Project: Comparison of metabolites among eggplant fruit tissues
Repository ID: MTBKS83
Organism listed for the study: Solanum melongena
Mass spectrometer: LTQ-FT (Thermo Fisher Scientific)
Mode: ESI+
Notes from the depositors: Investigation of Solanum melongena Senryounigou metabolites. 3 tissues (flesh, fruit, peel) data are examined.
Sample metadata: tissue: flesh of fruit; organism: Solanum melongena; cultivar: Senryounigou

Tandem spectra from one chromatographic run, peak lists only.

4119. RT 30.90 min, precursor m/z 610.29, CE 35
m/z 195.10, 13; 236.31, 8; 365.19, 10; 366.31, 3; 368.24, 11; 397.19, 100; 398.29, 24; 436.34, 10; 448.28, 90; 449.38, 20; 450.24, 4; 577.35, 22; 578.36, 8; 592.36, 3.

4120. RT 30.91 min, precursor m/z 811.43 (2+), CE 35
m/z 666.09, 14; 680.15, 60; 681.12, 13; 722.60, 14; 736.67, 100; 737.61, 21; 788.21, 14; 793.20, 8; 1065.52, 8; 1066.57, 5; 1164.62, 18; 1165.60, 11; 1221.66, 6; 1222.56, 6.

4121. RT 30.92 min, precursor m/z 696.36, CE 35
m/z 283.08, 7; 337.36, 11; 355.18, 17; 437.33, 21; 438.45, 8; 455.22, 14; 469.34, 14; 487.16, 82; 629.13, 58; 647.32, 100; 660.75, 11; 661.47, 8; 678.31, 21; 679.02, 85.

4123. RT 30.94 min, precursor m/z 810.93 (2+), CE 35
m/z 665.83, 16; 666.66, 19; 680.14, 99; 681.14, 14; 722.61, 30; 727.81, 10; 736.37, 90; 737.10, 100; 788.00, 25; 793.54, 15; 1065.50, 13; 1164.64, 29; 1165.57, 14; 1221.59, 16.

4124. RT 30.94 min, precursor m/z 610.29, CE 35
m/z 195.09, 15; 236.25, 8; 365.35, 13; 368.26, 11; 396.65, 10; 397.28, 100; 398.31, 26; 399.38, 4; 436.22, 14; 448.30, 99; 449.32, 28; 450.21, 4; 577.32, 23; 578.36, 10.

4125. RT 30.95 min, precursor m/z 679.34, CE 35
m/z 273.20, 5; 283.28, 13; 337.21, 4; 437.31, 49; 451.17, 13; 455.36, 20; 469.24, 47; 487.10, 100; 488.21, 4; 611.28, 4; 629.15, 6; 643.22, 10; 647.30, 39; 661.28, 7.

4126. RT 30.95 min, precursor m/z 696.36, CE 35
m/z 355.16, 6; 437.28, 13; 455.15, 25; 457.29, 12; 487.12, 100; 553.51, 6; 566.56, 6; 597.41, 7; 629.11, 38; 647.24, 33; 648.23, 7; 660.81, 18; 678.56, 56; 679.17, 29.

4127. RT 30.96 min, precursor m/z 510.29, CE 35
m/z 238.20, 9; 264.03, 25; 277.52, 10; 334.33, 22; 351.21, 28; 352.19, 30; 392.30, 78; 413.48, 10; 417.18, 11; 428.78, 9; 431.23, 11; 474.40, 55; 476.29, 100; 492.29, 60.

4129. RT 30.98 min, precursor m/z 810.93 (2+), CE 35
m/z 665.89, 12; 680.12, 60; 681.05, 10; 722.67, 16; 736.64, 100; 737.57, 21; 787.82, 9; 788.63, 9; 793.58, 7; 1065.52, 8; 1164.57, 20; 1165.54, 11; 1221.63, 10; 1222.65, 7.

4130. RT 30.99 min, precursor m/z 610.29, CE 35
m/z 195.18, 15; 196.21, 4; 236.18, 9; 365.24, 13; 366.30, 6; 368.38, 11; 395.21, 3; 397.28, 100; 398.38, 24; 436.29, 12; 448.30, 98; 449.29, 23; 577.36, 25; 578.33, 7.

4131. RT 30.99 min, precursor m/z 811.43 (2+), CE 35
m/z 665.89, 10; 666.54, 8; 680.12, 57; 681.13, 12; 722.70, 19; 727.76, 7; 736.64, 100; 737.43, 14; 788.13, 19; 1065.54, 9; 1164.56, 18; 1165.61, 12; 1221.56, 9; 1222.57, 7.

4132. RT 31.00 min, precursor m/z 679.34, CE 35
m/z 271.03, 10; 273.27, 7; 283.27, 18; 419.27, 16; 437.26, 70; 439.50, 7; 451.17, 24; 455.24, 25; 457.19, 8; 469.18, 46; 487.06, 100; 647.40, 55; 661.06, 7; 666.21, 7.
